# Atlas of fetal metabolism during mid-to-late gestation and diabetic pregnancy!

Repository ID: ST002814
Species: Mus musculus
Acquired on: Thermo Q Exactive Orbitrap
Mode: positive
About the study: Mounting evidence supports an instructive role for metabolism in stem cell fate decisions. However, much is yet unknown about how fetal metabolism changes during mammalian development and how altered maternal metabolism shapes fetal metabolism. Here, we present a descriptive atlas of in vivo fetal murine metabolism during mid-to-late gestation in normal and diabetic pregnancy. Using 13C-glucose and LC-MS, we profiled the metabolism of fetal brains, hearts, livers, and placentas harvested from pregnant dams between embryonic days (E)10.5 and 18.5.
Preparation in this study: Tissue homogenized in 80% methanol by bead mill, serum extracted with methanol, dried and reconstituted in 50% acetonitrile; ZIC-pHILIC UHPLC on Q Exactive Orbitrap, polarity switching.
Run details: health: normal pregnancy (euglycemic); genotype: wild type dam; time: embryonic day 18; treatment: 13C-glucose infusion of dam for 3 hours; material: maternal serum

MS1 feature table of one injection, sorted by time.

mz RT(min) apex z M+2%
376.1850 3.30 2.2e4 - -
177.0542 3.30 1.7e4 - -
396.9145 3.30 1.6e4 - -
150.1121 3.35 6.4e4 - -
313.1743 3.35 5.2e4 - -
240.9994 3.35 5.0e4 - -
242.0990 3.35 4.9e4 - -
254.1014 3.35 4.5e4 - -
253.2629 3.35 4.2e4 - -
113.0345 3.35 3.5e4 - -
206.0488 3.35 2.9e4 - -
217.0813 3.35 2.3e4 - -
153.0578 3.35 2.1e4 - -
434.0368 3.35 1.9e4 - -
187.1072 3.35 1.6e4 - -
217.1176 3.41 1.7e5 - -
212.1768 3.41 5.7e4 - -
231.0832 3.41 4.1e4 - -
234.1498 3.41 4.0e4 - -
197.1279 3.41 4.0e4 - -
182.0807 3.41 2.7e4 - -
327.1537 3.41 1.9e4 - -
262.1923 3.41 1.8e4 - -
257.1121 3.46 8.6e4 - -
268.1031 3.46 4.1e4 - -
339.0993 3.46 2.6e4 - -
205.0852 3.46 2.3e4 - -
74.0605 3.46 2.3e4 - -
332.1841 3.46 1.9e4 - -
165.0857 3.46 1.6e4 - -
252.1052 3.46 1.3e4 - -
239.1381 3.51 4.3e5 - -
248.0690 3.51 9.2e4 - -
261.0278 3.51 8.0e4 - -
151.0861 3.51 7.9e4 - -
257.9797 3.51 7.8e4 - -
212.0838 3.51 6.6e4 - -
156.0415 3.51 5.5e4 - -
226.1275 3.51 3.6e4 - -
267.0965 3.51 3.4e4 - -
620.3144 3.51 2.9e4 - -
231.0427 3.51 2.9e4 - -
251.0765 3.51 2.2e4 - -
282.3271 3.51 2.2e4 - -
273.9535 3.51 2.1e4 - -
212.0528 3.51 2.1e4 - -
258.1075 3.57 1.3e5 1 -
256.1646 3.57 9.6e4 - -
227.1017 3.57 3.2e4 - -
180.1013 3.57 3.0e4 - -
197.0681 3.57 2.4e4 - -
340.1016 3.57 1.7e4 - -
88.0218 3.57 1.6e4 - -
272.1484 3.57 1.5e4 - -
316.1742 3.57 1.2e4 - -
124.0391 3.62 8.5e4 - -
342.2009 3.62 3.7e4 - -
245.0261 3.62 1.7e4 - -
178.1069 3.62 1.3e4 - -
200.1639 3.67 9.6e4 - -
135.0752 3.67 2.5e4 - -
271.0922 3.67 2.4e4 - -
280.1616 3.67 1.3e4 - -
256.1476 3.72 1.3e5 - -
139.0420 3.72 9.8e4 - -
213.0516 3.72 6.7e4 - -
242.1128 3.72 6.3e4 - -
240.1415 3.72 5.7e4 - -
371.1579 3.72 5.6e4 - -
136.0614 3.72 5.2e4 - -
315.0785 3.72 4.4e4 - -
162.0544 3.72 3.9e4 - -
141.0585 3.72 3.5e4 - -
126.0660 3.72 3.4e4 - -
179.0908 3.72 3.2e4 - -
391.9590 3.72 2.1e4 - -
173.0805 3.72 1.8e4 - -
380.0718 3.72 1.4e4 - -
210.1330 3.78 2.9e5 1 -
218.1379 3.78 2.5e5 1 -
146.0807 3.78 1.9e5 1 -
250.1275 3.78 1.6e5 1 19
563.5488 3.78 1.3e5 - -
245.1487 3.78 9.0e4 - -
186.0754 3.78 7.1e4 1 -
293.2574 3.78 4.6e4 - -
384.1780 3.78 3.4e4 - -
182.1017 3.78 3.2e4 - -
253.1375 3.78 1.9e4 - -
176.0700 3.83 3.1e5 1 -
114.0784 3.83 1.4e5 - -
171.0758 3.83 1.2e5 - -
114.0694 3.83 9.5e4 - -
352.1964 3.83 4.2e4 - -
158.1094 3.83 3.8e4 - -
134.0716 3.83 3.2e4 - -
190.0139 3.83 2.7e4 - -
182.0475 3.83 2.3e4 - -
165.0754 3.83 2.1e4 - -
114.0524 3.88 2.3e5 - -
114.0980 3.88 1.6e5 - -
115.0864 3.88 1.4e5 - -
136.0477 3.88 1.3e5 - -
176.0912 3.88 1.3e5 - -
114.0615 3.88 1.1e5 - -
114.0817 3.88 7.4e4 - -
215.1382 3.88 6.9e4 - -
90.0552 3.88 6.4e4 - -
114.0602 3.88 5.1e4 - -
114.0727 3.88 3.2e4 - -
175.1072 3.88 3.0e4 - -
214.0638 3.88 2.4e4 - -
222.1481 3.88 2.3e4 - -
236.1118 3.88 2.2e4 - -
152.0216 3.88 2.0e4 - -
159.0759 3.88 1.6e4 - -
325.1526 3.94 2.7e5 1 -
115.0631 3.94 2.3e5 - -
241.1536 3.94 1.6e5 - -
168.0318 3.94 9.4e4 - -
395.3363 3.94 7.0e4 - -
279.1305 3.94 5.9e4 - -
600.3535 3.94 4.1e4 - -
174.0578 3.94 3.1e4 - -
294.1105 3.94 3.0e4 - -
208.0633 3.94 2.8e4 - -
132.0485 3.94 1.4e4 - -
114.0794 3.99 2.3e5 - -
300.1194 3.99 2.0e5 - -
149.0804 3.99 1.9e5 - -
200.2366 3.99 1.3e5 1 -
199.1560 3.99 1.2e5 2 -
141.0830 3.99 1.2e5 - -
212.1268 3.99 1.0e5 - -
141.0201 3.99 9.0e4 - -
339.1395 3.99 7.8e4 - -
141.0595 3.99 7.8e4 - -
214.0501 3.99 5.9e4 - -
174.0755 3.99 5.5e4 - -
113.0597 3.99 5.3e4 - -
328.1377 3.99 4.8e4 - -
156.0650 3.99 3.2e4 - -
255.1434 3.99 2.5e4 - -
171.0622 3.99 2.4e4 - -
411.1717 3.99 2.4e4 - -
254.1224 3.99 1.8e4 - -
191.0769 3.99 1.7e4 - -
131.0700 3.99 1.6e4 - -
166.1100 4.05 3.0e5 - -
166.0303 4.05 2.9e5 - -
148.1327 4.05 2.0e5 - -
166.0916 4.05 1.7e5 - -
138.0545 4.05 1.4e5 - -
114.0992 4.05 1.3e5 - -
144.1012 4.05 1.1e5 - -
166.0996 4.05 8.5e4 - -
142.0627 4.05 8.3e4 - -
95.0606 4.05 7.8e4 - -
652.3737 4.05 7.8e4 1 -
185.0566 4.05 6.8e4 - -
237.0861 4.05 6.5e4 - -
212.0142 4.05 6.4e4 - -
158.0640 4.05 6.2e4 - -
447.3567 4.05 6.0e4 - -
158.1239 4.05 5.8e4 - -
136.0212 4.05 5.6e4 - -
120.0949 4.05 4.6e4 - -
383.2160 4.05 4.4e4 - -
158.1226 4.05 4.4e4 - -
136.0865 4.05 4.1e4 - -
259.0525 4.05 3.7e4 - -
322.1013 4.05 2.9e4 - -
161.1280 4.05 2.6e4 - -
212.1079 4.05 2.6e4 - -
548.2946 4.05 2.5e4 - -
376.0403 4.05 2.5e4 - -
91.0538 4.05 2.4e4 - -
355.0919 4.05 2.2e4 - -
203.1019 4.05 1.7e4 - -
331.1637 4.10 3.6e5 1 -
143.1175 4.10 3.1e5 - -
208.1173 4.10 3.0e5 1 17
214.1372 4.10 2.5e5 - -
188.0674 4.10 1.8e5 - -
404.2165 4.10 1.7e5 1 -
346.1304 4.10 1.4e5 1 -
167.0830 4.10 1.4e5 - -
149.0593 4.10 1.3e5 - -
214.0982 4.10 1.2e5 - -
103.0544 4.10 1.2e5 - -
294.1535 4.10 9.6e4 1 -
212.0837 4.10 9.5e4 - -
117.1021 4.10 9.4e4 - -
186.1118 4.10 9.4e4 - -
131.0489 4.10 7.3e4 - -
118.0650 4.10 7.2e4 - -
147.1123 4.10 6.9e4 - -
338.0855 4.10 6.4e4 - -
212.0105 4.10 6.3e4 - -
114.0494 4.10 5.7e4 - -
212.0859 4.10 5.7e4 - -
336.1905 4.10 5.6e4 - -
215.1018 4.10 5.4e4 - -
152.0372 4.10 5.2e4 - -
472.1795 4.10 5.2e4 - -
190.0857 4.10 5.0e4 - -
158.1693 4.10 5.0e4 - -
200.0912 4.10 4.8e4 - -
300.1734 4.10 4.8e4 - -
314.1582 4.10 4.7e4 - -
218.1015 4.10 4.1e4 - -
170.0918 4.10 3.8e4 - -
350.1346 4.10 3.8e4 - -
334.1576 4.10 3.7e4 - -
244.0624 4.10 3.6e4 - -
141.0425 4.10 3.5e4 - -
150.0757 4.10 3.4e4 - -
141.0904 4.10 3.4e4 - -
107.0491 4.10 3.2e4 - -
211.1274 4.10 3.1e4 - -
77.0383 4.10 3.0e4 - -
242.1570 4.10 2.9e4 - -
419.2039 4.10 2.8e4 - -
193.1330 4.10 2.7e4 - -
327.1539 4.10 2.6e4 - -
437.1681 4.10 2.4e4 - -
324.1275 4.10 2.3e4 - -
406.1842 4.10 2.0e4 - -
452.3197 4.10 1.4e4 - -
162.0756 4.15 3.9e5 1 -
166.0620 4.15 3.7e5 1 -
166.1424 4.15 3.2e5 1 -
298.1133 4.15 2.6e5 1 -
166.0930 4.15 2.1e5 - -
141.0468 4.15 1.1e5 - -
212.0596 4.15 1.0e5 - -
166.1139 4.15 9.6e4 - -
210.0495 4.15 8.9e4 - -
241.1060 4.15 8.7e4 - -
141.1096 4.15 8.6e4 - -
158.0952 4.15 7.6e4 - -
141.0852 4.15 6.5e4 - -
406.1315 4.15 4.6e4 - -
158.1406 4.15 4.1e4 - -
183.0679 4.15 3.5e4 - -
163.0418 4.15 3.5e4 - -
184.1172 4.15 3.2e4 - -
413.1218 4.15 3.2e4 - -
181.0853 4.15 2.5e4 - -
329.0829 4.15 2.2e4 - -
196.1173 4.15 2.2e4 - -
169.1331 4.15 2.1e4 - -
302.1585 4.20 1.3e5 - -
301.1380 4.20 1.2e5 1 -
446.2171 4.20 9.6e4 - -
212.1300 4.20 8.7e4 1 -
227.1380 4.20 5.9e4 - -
201.0516 4.20 4.0e4 - -
382.1987 4.20 4.0e4 - -
137.0631 4.20 3.8e4 - -
166.0494 4.20 3.4e4 - -
146.9798 4.20 3.3e4 - -
400.1753 4.20 3.1e4 - -
384.2016 4.20 3.1e4 - -
339.0889 4.20 2.6e4 - -
257.0836 4.20 2.5e4 - -
258.1327 4.20 2.1e4 - -
119.0701 4.25 3.3e5 - -
159.0622 4.25 1.5e5 - -
252.1239 4.25 1.4e5 - -
298.1655 4.25 1.2e5 - -
258.0801 4.25 1.1e5 - -
281.1391 4.25 1.0e5 - -
101.0598 4.25 8.5e4 - -
255.1335 4.25 5.6e4 - -
178.0855 4.25 5.5e4 - -
247.0915 4.25 4.2e4 - -
251.1272 4.25 4.0e4 - -
252.0528 4.25 3.8e4 - -
480.1603 4.25 3.6e4 - -
183.0411 4.25 2.8e4 - -
297.1692 4.25 2.8e4 - -
263.1670 4.25 2.4e4 - -
83.0495 4.25 2.2e4 - -
266.1392 4.25 2.1e4 - -
254.1394 4.30 1.3e5 - -
299.1622 4.30 1.3e5 - -
144.0950 4.30 6.2e4 - -
269.0733 4.30 6.0e4 - -
208.0980 4.30 4.6e4 - -
369.3459 4.30 4.0e4 - -
253.1431 4.30 3.4e4 - -
330.0583 4.30 3.2e4 - -
137.1232 4.30 3.0e4 - -
268.1743 4.36 2.2e5 - -
412.2329 4.36 8.7e4 - -
144.0546 4.36 8.2e4 - -
212.1049 4.36 8.0e4 - -
368.2069 4.36 7.1e4 - -
129.1021 4.36 6.2e4 - -
212.1039 4.36 6.0e4 - -
89.0730 4.36 5.5e4 - -
372.1471 4.36 4.6e4 - -
366.1910 4.36 4.4e4 - -
195.0873 4.36 3.3e4 - -
237.1130 4.36 3.3e4 - -
350.1427 4.36 2.8e4 - -
76.0761 4.41 3.8e5 - -
212.1113 4.41 2.5e5 - -
262.1638 4.41 1.6e5 - -
144.1210 4.41 1.4e5 - -
144.0840 4.41 1.3e5 - -
175.0707 4.41 9.7e4 - -
137.0263 4.41 9.6e4 - -
137.0454 4.41 9.1e4 - -
145.0987 4.41 6.3e4 - -
312.1460 4.41 6.1e4 - -
144.1061 4.41 5.1e4 - -
293.1693 4.41 4.6e4 - -
144.1248 4.41 3.9e4 - -
157.0603 4.41 3.8e4 - -
194.0476 4.41 3.7e4 - -
317.0966 4.41 3.5e4 - -
438.1949 4.41 3.3e4 - -
297.1795 4.41 3.1e4 - -
144.1136 4.41 3.0e4 - -
111.0553 4.41 2.9e4 - -
269.1234 4.41 2.8e4 - -
186.2210 4.41 2.3e4 - -
411.2363 4.41 2.3e4 - -
343.1881 4.46 3.8e5 1 -
132.1067 4.46 3.2e5 - -
132.1057 4.46 2.3e5 - -
326.1796 4.46 1.4e5 - -
197.1126 4.46 1.4e5 - -
118.0498 4.46 1.2e5 - -
132.1219 4.46 1.1e5 - -
470.2381 4.46 9.0e4 - -
132.0883 4.46 8.7e4 - -
148.0962 4.46 8.2e4 - -
132.1096 4.46 7.4e4 - -
145.0490 4.46 6.8e4 - -
618.3892 4.46 6.4e4 1 -
263.1953 4.46 5.0e4 - -
219.1692 4.46 4.3e4 - -
176.0653 4.46 4.2e4 - -
268.1202 4.46 4.1e4 - -
268.1392 4.46 4.0e4 - -
140.0702 4.46 3.1e4 - -
372.2000 4.46 3.1e4 - -
325.1419 4.46 2.9e4 - -
263.1591 4.46 2.8e4 - -
133.0790 4.46 1.7e4 - -
221.0912 4.52 2.6e5 - -
370.2320 4.52 2.6e5 - -
192.0647 4.52 1.6e5 - -
144.0821 4.52 1.5e5 - -
204.1575 4.52 1.4e5 - -
193.0941 4.52 1.4e5 - -
342.3099 4.52 1.3e5 1 -
200.1752 4.52 9.5e4 - -
232.1281 4.52 9.0e4 - -
413.3720 4.52 8.5e4 - -
258.0938 4.52 7.8e4 - -
168.0762 4.52 7.5e4 - -
306.1646 4.52 6.3e4 - -
341.1553 4.52 6.1e4 - -
271.1389 4.52 3.6e4 - -
444.2683 4.52 3.6e4 - -
532.1270 4.52 2.6e4 - -
515.3135 4.52 2.1e4 - -
132.1172 4.57 4.1e5 1 -
132.0963 4.57 3.5e5 - -
231.0732 4.57 2.7e5 1 -
117.1386 4.57 1.3e5 - -
85.0280 4.57 1.2e5 - -
144.1193 4.57 1.1e5 - -
420.1783 4.57 1.0e5 - -
204.1608 4.57 9.8e4 - -
121.0856 4.57 9.3e4 - -
267.1328 4.57 8.4e4 - -
321.0405 4.57 6.8e4 - -
233.0415 4.57 5.0e4 - -
136.0753 4.57 4.9e4 - -
197.0527 4.57 4.6e4 - -
455.1859 4.57 4.1e4 - -
210.0784 4.57 4.1e4 - -
247.0469 4.57 4.1e4 - -
115.1228 4.57 2.1e4 - -
86.1054 4.57 2.1e4 - -
444.2356 4.57 2.0e4 - -
84.0808 4.57 1.6e4 - -
204.1322 4.62 3.9e5 - -
204.0884 4.62 3.9e5 1 -
132.0839 4.62 3.8e5 1 -
204.1992 4.62 3.5e5 1 -
204.1144 4.62 2.9e5 - -
204.1094 4.62 1.5e5 1 -
132.1138 4.62 5.8e4 - -
204.1471 4.62 5.7e4 - -
